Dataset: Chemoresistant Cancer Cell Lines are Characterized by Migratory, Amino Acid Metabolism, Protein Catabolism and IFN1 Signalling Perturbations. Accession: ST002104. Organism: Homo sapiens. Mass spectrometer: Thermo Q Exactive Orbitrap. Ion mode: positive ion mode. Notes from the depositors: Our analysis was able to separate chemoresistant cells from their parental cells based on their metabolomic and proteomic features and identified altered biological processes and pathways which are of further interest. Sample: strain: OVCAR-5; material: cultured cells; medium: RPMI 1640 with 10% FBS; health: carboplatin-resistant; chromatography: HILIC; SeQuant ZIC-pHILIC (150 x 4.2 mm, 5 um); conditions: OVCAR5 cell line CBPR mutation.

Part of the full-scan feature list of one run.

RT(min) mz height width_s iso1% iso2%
14.18 322.828 6.5e5 8 - -
14.18 565.889 5.9e5 5 - -
14.18 209.915 5.6e5 14 - -
14.19 372.011 1.8e6 12 - -
14.19 212.897 9.4e5 26 - -
14.21 188.176 2.9e6 72 - -
14.21 561.893 6.8e5 8 - -
14.22 154.048 2.7e6 13 - -
14.22 133.063 2.3e6 7 - -
14.22 402.882 1.7e6 18 - -
14.22 343.153 1.2e6 6 - -
14.22 464.836 1.0e6 7 - -
14.22 632.846 9.9e5 14 - -
14.22 563.892 9.3e5 9 - -
14.22 208.939 8.0e5 9 - -
14.22 235.014 7.4e5 9 - -
14.24 106.972 3.1e6 30 - -
14.24 331.254 1.2e6 14 - -
14.24 610.864 1.2e6 15 - -
14.24 716.828 9.3e5 12 - -
14.24 217.130 9.1e5 9 - -
14.25 526.883 2.8e6 23 - -
14.25 129.957 1.7e6 8 - -
14.25 321.986 6.8e5 5 - -
14.28 274.936 2.0e6 23 - -
14.28 486.866 1.2e6 7 - -
14.28 198.012 1.2e6 10 - -
14.30 340.882 3.1e6 16 - -
14.30 131.315 2.9e6 14 - -
14.30 132.846 2.9e6 15 - -
14.30 176.030 1.9e6 15 - -
14.30 464.883 1.9e6 16 - -
14.30 237.023 1.7e6 7 - -
14.30 548.865 1.6e6 21 - -
14.30 286.151 1.6e6 20 - -
14.30 380.876 1.3e6 12 - -
14.30 446.846 6.8e5 10 - -
14.31 358.918 2.6e6 24 - -
14.31 252.928 2.4e6 18 - -
14.31 281.993 1.5e6 13 - -
14.31 622.965 1.2e6 7 - -
14.31 442.901 1.1e6 20 - -
14.31 248.996 1.1e6 6 - -
14.31 262.035 8.3e5 5 - -
14.33 235.025 2.7e6 9 - -
14.33 694.846 1.2e6 12 - -
14.34 309.017 2.2e6 9 - -
14.36 131.311 2.4e6 9 - -
14.36 132.849 2.2e6 12 - -
14.37 282.006 2.1e6 5 - -
14.37 190.071 1.3e6 16 - -
14.39 225.035 2.6e6 15 - -
14.39 500.861 1.2e6 5 - -
14.40 228.902 1.2e6 8 - -
14.42 285.128 3.4e6 5 - -
14.42 284.863 1.5e6 22 - -
14.42 233.999 1.5e6 5 - -
14.42 340.281 1.1e6 8 - -
14.42 91.058 9.5e5 23 - -
14.44 343.165 2.9e6 16 - -
14.44 188.909 2.0e6 14 - -
14.44 134.077 1.5e6 12 - -
14.44 115.051 9.8e5 5 - -
14.45 358.245 3.2e6 15 - -
14.45 431.995 2.7e6 13 - -
14.45 383.116 2.4e6 10 - -
14.45 270.894 2.1e6 9 - -
14.47 204.056 3.5e6 8 - -
14.47 102.055 2.2e6 15 - -
14.47 162.951 2.1e6 8 - -
14.47 212.018 1.7e6 5 - -
14.47 122.938 1.4e6 9 - -
14.47 328.853 6.9e5 6 - -
14.48 489.954 1.2e6 9 - -
14.50 125.076 2.7e6 12 - -
14.50 396.219 1.0e6 8 - -
14.51 203.016 1.3e6 13 - -
14.51 130.064 1.1e6 5 - -
14.53 221.988 1.7e6 10 - -
14.53 179.048 1.1e6 10 - -
14.54 499.032 9.4e5 5 - -
14.56 316.146 1.9e6 6 - -
14.56 491.156 1.5e6 9 - -
14.56 513.139 1.2e6 6 - -
14.57 287.993 2.0e6 12 - -
14.59 86.096 3.4e6 6 - -
14.59 395.161 1.7e6 16 - -
14.59 240.852 1.5e6 10 - -
14.59 212.106 1.3e6 11 - -
14.62 401.913 2.0e6 17 - -
14.62 321.972 1.9e6 19 - -
14.63 94.062 3.3e6 13 - -
14.63 134.019 1.6e6 11 - -
14.63 345.951 1.3e6 15 - -
14.65 389.121 3.3e6 12 - -
14.65 185.341 2.9e6 9 - -
14.65 182.819 2.8e6 9 - -
14.65 92.058 1.1e6 34 - -
14.66 379.931 2.6e6 15 - -
14.66 214.091 2.0e6 19 - -
14.66 495.848 1.4e6 13 - -
14.66 110.071 1.2e6 30 - -
14.68 343.954 1.7e6 15 - -
14.68 157.080 1.1e6 17 - -
14.69 403.910 1.6e6 17 - -
14.69 212.106 9.9e5 6 - -
14.71 381.928 2.2e6 16 - -
14.72 323.970 1.3e6 17 - -
14.72 123.055 8.4e5 12 - -
14.74 260.815 1.7e6 18 - -
14.74 497.845 1.2e6 17 - -
14.74 453.846 7.4e5 25 - -
14.75 154.100 1.9e6 11 - -
14.77 191.910 1.2e6 35 - -
14.77 183.998 8.4e5 7 - -
14.78 748.712 1.4e6 7 - -
14.78 758.625 1.2e6 26 - -
14.78 732.886 1.1e6 14 - -
14.78 734.883 1.1e6 19 - -
14.78 730.888 1.1e6 15 - -
14.78 341.764 9.3e5 12 - -
14.78 138.901 8.2e5 17 - -
14.78 736.879 7.4e5 11 - -
14.80 749.749 1.7e6 15 - -
14.80 759.661 1.6e6 29 - -
14.80 193.907 1.3e6 33 - -
14.80 753.669 1.3e6 24 - -
14.80 761.657 1.1e6 24 - -
14.80 141.113 6.8e5 5 - -
14.81 757.664 2.5e6 29 - -
14.81 740.801 1.6e6 22 - -
14.81 756.700 1.3e6 12 - -
14.81 727.931 1.2e6 12 - -
14.81 182.814 1.2e6 9 - -
14.83 184.135 2.9e6 5 - -
14.83 745.756 2.3e6 19 - -
14.83 739.840 1.6e6 13 - -
14.83 735.846 1.5e6 14 - -
14.83 267.098 1.5e6 14 - -
14.83 751.745 1.2e6 11 - -
14.83 766.618 1.1e6 47 - -
14.84 762.619 2.0e6 28 - -
14.84 750.711 1.9e6 21 - -
14.84 755.667 1.7e6 31 - -
14.84 744.795 1.7e6 15 - -
14.84 765.577 1.5e6 32 - -
14.84 737.843 1.4e6 16 - -
14.84 182.820 1.2e6 9 - -
14.84 763.580 8.4e5 6 - -
14.86 148.073 2.9e6 5 - -
14.86 764.615 1.6e6 11 - -
14.86 769.571 1.4e6 29 - -
14.86 180.087 1.4e6 23 - -
14.86 741.834 9.7e5 20 - -
14.86 724.973 9.4e5 8 - -
14.86 746.794 9.1e5 23 - -
14.86 190.118 7.3e5 6 - -
14.86 768.535 7.0e5 26 - -
14.87 752.708 2.8e6 24 - -
14.87 742.798 2.4e6 17 - -
14.87 552.802 1.5e6 26 - -
14.87 771.568 1.1e6 25 - -
14.87 729.930 8.8e5 6 - -
14.89 747.754 1.8e6 27 - -
14.89 364.916 1.7e6 15 - -
14.89 733.849 1.2e6 7 - -
14.90 754.705 1.8e6 27 - -
14.90 381.103 1.3e6 8 - -
14.90 130.059 1.2e6 6 - -
14.90 205.057 1.0e6 19 - -
14.90 440.016 1.0e6 10 - -
14.90 685.858 1.0e6 13 - -
14.90 441.000 9.0e5 10 - -
14.90 235.080 8.1e5 15 - -
14.90 367.897 6.4e5 15 - -
14.92 492.846 2.4e6 25 - -
14.92 142.901 2.4e6 58 - -
14.92 569.942 1.7e6 11 - -
14.92 509.987 1.7e6 10 - -
14.92 372.087 1.7e6 11 - -
14.92 353.108 1.4e6 11 - -
14.92 340.281 5.4e5 7 - -
14.93 184.010 2.6e6 8 - -
14.93 436.884 2.1e6 26 - -
14.93 339.077 1.6e6 9 - -
14.93 554.798 1.4e6 19 - -
14.93 366.913 1.4e6 15 - -
14.93 149.058 1.3e6 10 - -
14.93 263.008 1.1e6 22 - -
14.93 215.010 1.1e6 13 - -
14.93 333.918 1.1e6 12 - -
14.93 422.875 9.5e5 12 - -
14.93 482.830 8.0e5 12 - -
14.93 627.901 7.1e5 6 - -
14.95 395.215 3.4e6 31 - -
14.95 136.064 3.3e6 13 - -
14.95 505.797 3.3e6 15 - -
14.95 361.059 3.1e6 8 - -
14.95 383.041 3.0e6 9 - -
14.95 171.077 3.0e6 15 - -
14.95 158.045 2.9e6 11 - -
14.95 383.116 2.6e6 14 - -
14.95 306.958 2.3e6 13 - -
14.95 405.023 1.9e6 9 - -
14.95 462.982 1.9e6 12 - -
14.95 151.048 1.5e6 10 - -
14.95 522.938 1.2e6 8 - -
14.95 250.996 1.0e6 15 - -
14.95 110.027 9.9e5 12 - -
14.95 338.093 9.1e5 5 - -
14.95 464.980 8.7e5 10 - -
14.95 484.828 8.4e5 7 - -
14.95 212.086 8.0e5 16 - -
14.95 638.855 8.0e5 8 - -
14.95 116.071 7.6e5 9 - -
14.95 85.048 6.3e5 11 - -
14.96 101.071 3.2e6 13 - -
14.96 248.999 3.2e6 14 - -
14.96 449.835 2.7e6 14 - -
14.96 503.800 1.8e6 14 - -
14.96 391.876 1.8e6 12 - -
14.96 520.940 1.7e6 9 - -
14.96 434.887 1.7e6 18 - -
14.96 152.032 1.6e6 11 - -
14.96 380.922 1.5e6 18 - -
14.96 382.057 1.4e6 10 - -
14.96 220.019 1.3e6 11 - -
14.96 360.075 1.3e6 10 - -
14.96 455.349 1.0e6 32 - -
14.96 550.804 9.6e5 21 - -
14.96 610.759 9.5e5 23 - -
14.96 321.970 7.7e5 5 - -
14.96 153.084 7.2e5 9 - -
14.96 277.978 6.4e5 9 - -
14.96 599.402 6.0e5 18 - -
14.98 147.064 2.6e6 13 - -
14.98 130.068 2.5e6 7 - -
14.98 452.028 1.7e6 8 - -
14.98 567.945 1.5e6 12 - -
14.98 308.954 1.4e6 11 - -
14.98 561.758 1.4e6 9 - -
14.98 194.103 1.3e6 27 - -
14.98 511.984 1.3e6 12 - -
14.98 621.713 1.1e6 14 - -
14.98 322.964 1.0e6 21 - -
14.98 567.749 9.4e5 11 - -
14.98 580.896 8.5e5 11 - -
14.98 131.048 7.4e5 15 - -
14.98 683.861 7.0e5 6 - -
14.98 130.089 6.8e5 12 - -
14.99 494.843 3.4e6 30 - -
14.99 148.037 2.7e6 5 - -
14.99 496.840 2.3e6 26 - -
14.99 148.048 2.3e6 12 - -
14.99 563.755 2.3e6 14 - -
14.99 148.051 1.8e6 6 - -
14.99 130.031 1.8e6 5 - -
14.99 565.752 1.5e6 16 - -
14.99 147.125 1.3e6 11 - -
14.99 424.871 1.1e6 12 - -
14.99 148.108 9.0e5 12 - -
14.99 341.764 6.9e5 34 - -
14.99 681.667 6.3e5 10 - -
15.01 147.092 2.8e6 8 - -
15.01 507.793 1.9e6 15 - -
15.01 184.110 1.3e6 6 - -
15.01 438.881 1.2e6 25 - -
15.01 178.086 1.1e6 45 - -
15.01 509.791 1.0e6 11 - -
15.01 160.133 9.5e5 9 - -
15.01 578.899 9.1e5 9 - -
15.01 271.950 7.3e5 9 - -
15.02 147.102 1.1e6 11 - -
15.02 177.059 1.1e6 12 - -
15.02 451.832 6.9e5 8 - -
15.02 681.516 6.3e5 15 - -
15.04 123.972 1.2e6 36 - -
15.04 623.710 8.7e5 15 - -
15.05 781.480 7.9e5 21 - -
15.07 184.046 1.6e6 10 - -
15.07 202.856 7.9e5 31 - -
15.07 162.076 6.9e5 9 - -
15.07 621.382 6.3e5 9 - -
15.08 782.441 1.6e6 17 - -
15.08 760.622 1.6e6 29 - -
15.08 784.438 1.3e6 15 - -
15.08 763.580 9.4e5 15 - -
15.08 176.103 7.0e5 6 - -
15.08 123.055 6.9e5 57 - -
15.08 320.771 6.8e5 33 - -
15.08 763.651 5.8e5 5 - -
15.10 121.975 2.6e6 55 - -
15.10 464.335 1.2e6 33 - -
15.10 779.482 1.1e6 15 - -
15.10 378.729 8.7e5 30 - -
15.10 544.617 6.6e5 26 - -
15.12 318.773 3.3e6 38 - -
15.12 767.574 2.0e6 29 - -
15.12 776.525 9.6e5 25 - -
15.12 773.491 6.4e5 21 - -
15.13 428.700 3.0e6 33 - -
15.13 777.486 1.6e6 18 - -
15.13 772.531 1.6e6 18 - -
15.13 770.534 1.5e6 17 - -
15.13 775.488 1.2e6 34 - -
15.13 780.444 1.1e6 35 - -
15.13 778.446 8.7e5 12 - -
15.13 276.728 8.5e5 17 - -
15.13 786.435 7.4e5 13 - -
15.15 486.659 1.5e6 31 - -
15.16 492.650 2.7e6 30 - -
15.16 548.611 2.6e6 30 - -
15.16 546.615 1.9e6 30 - -
15.16 104.071 1.5e6 12 - -
15.16 436.688 1.3e6 30 - -
15.18 376.732 2.7e6 36 - -
15.18 652.053 1.5e6 14 - -
15.18 774.528 1.4e6 40 - -
15.18 608.567 1.3e6 28 - -
15.18 630.071 1.2e6 16 20 -
15.18 674.034 1.0e6 15 34 -
15.18 276.119 6.3e5 14 - -
15.18 203.114 5.6e5 15 - -
15.19 244.202 1.8e6 9 - -
15.19 494.647 1.2e6 20 - -
15.19 234.025 9.7e5 12 - -
15.19 237.996 5.6e5 9 - -
15.19 958.312 5.4e5 8 - -
15.19 216.015 5.3e5 11 - -
15.21 664.527 5.5e5 26 - -
15.25 398.325 1.6e6 15 33 -
15.25 181.930 7.7e5 46 - -
15.25 199.128 7.3e5 14 - -
15.27 199.991 2.9e6 10 - -
15.27 315.908 1.3e6 11 - -
15.27 375.864 1.0e6 9 - -
15.27 431.825 7.8e5 10 - -
15.27 239.983 7.1e5 7 - -
15.27 237.964 7.1e5 9 - -
15.27 491.781 7.1e5 8 - -
15.28 249.054 2.5e6 13 - -
15.28 235.967 2.2e6 9 - -
15.28 227.114 1.8e6 15 - -
15.28 259.946 1.2e6 9 - -
15.28 317.905 9.8e5 9 - -
15.28 271.036 6.6e5 10 - -
15.28 114.091 5.4e5 14 - -
15.30 373.866 1.1e6 10 - -
15.30 433.822 9.4e5 10 - -
15.30 234.983 9.2e5 11 - -
15.30 238.045 6.9e5 14 - -
15.30 297.942 5.6e5 9 - -
15.30 116.034 5.5e5 11 - -
15.31 155.043 2.6e6 9 - -
15.31 216.063 1.0e6 14 - -
15.31 102.128 1.0e6 6 - -
15.31 292.942 7.2e5 11 - -
15.33 177.025 2.7e6 11 - -
15.34 742.599 8.3e5 24 - -
15.34 858.516 6.5e5 17 - -
15.36 686.636 5.3e5 20 - -
15.37 396.765 1.5e6 27 - -
15.37 632.593 9.3e5 27 - -
15.39 182.893 1.6e6 26 - -
15.39 222.889 1.4e6 31 - -
15.39 884.540 9.2e5 14 - -
15.39 910.563 6.8e5 20 - -
15.39 249.185 5.5e5 55 - -
15.39 692.548 5.3e5 26 - -
15.40 514.679 1.3e6 28 - -
15.40 298.097 7.7e5 8 - -
15.40 852.605 7.6e5 20 - -
15.40 602.655 6.5e5 26 - -
15.40 740.603 6.1e5 15 - -
15.40 802.552 6.1e5 25 - -
15.40 854.602 6.1e5 22 - -
15.40 564.682 5.5e5 24 - -
15.42 398.762 2.4e6 28 - -
15.42 600.658 1.3e6 25 - -
15.42 224.886 9.7e5 30 - -
15.42 358.766 7.0e5 27 - -
15.42 834.490 5.4e5 26 - -
15.43 118.123 2.4e6 10 - -
15.43 366.826 2.0e6 26 - -
15.43 352.775 1.9e6 29 - -
15.43 456.721 1.8e6 29 - -
15.43 458.715 1.4e6 27 - -
15.43 179.933 1.2e6 36 - -
15.43 128.936 1.1e6 7 - -
15.43 682.644 9.3e5 24 - -
15.43 656.620 8.5e5 24 - -
15.43 512.682 6.1e5 27 - -
15.43 474.684 6.0e5 27 - -
15.45 340.803 2.1e6 29 - -
15.45 364.782 2.0e6 24 - -
15.45 504.726 1.4e6 24 - -
15.45 400.758 1.3e6 32 - -
15.45 472.686 1.1e6 27 - -
15.45 454.723 1.0e6 29 - -
15.45 572.637 1.0e6 27 - -
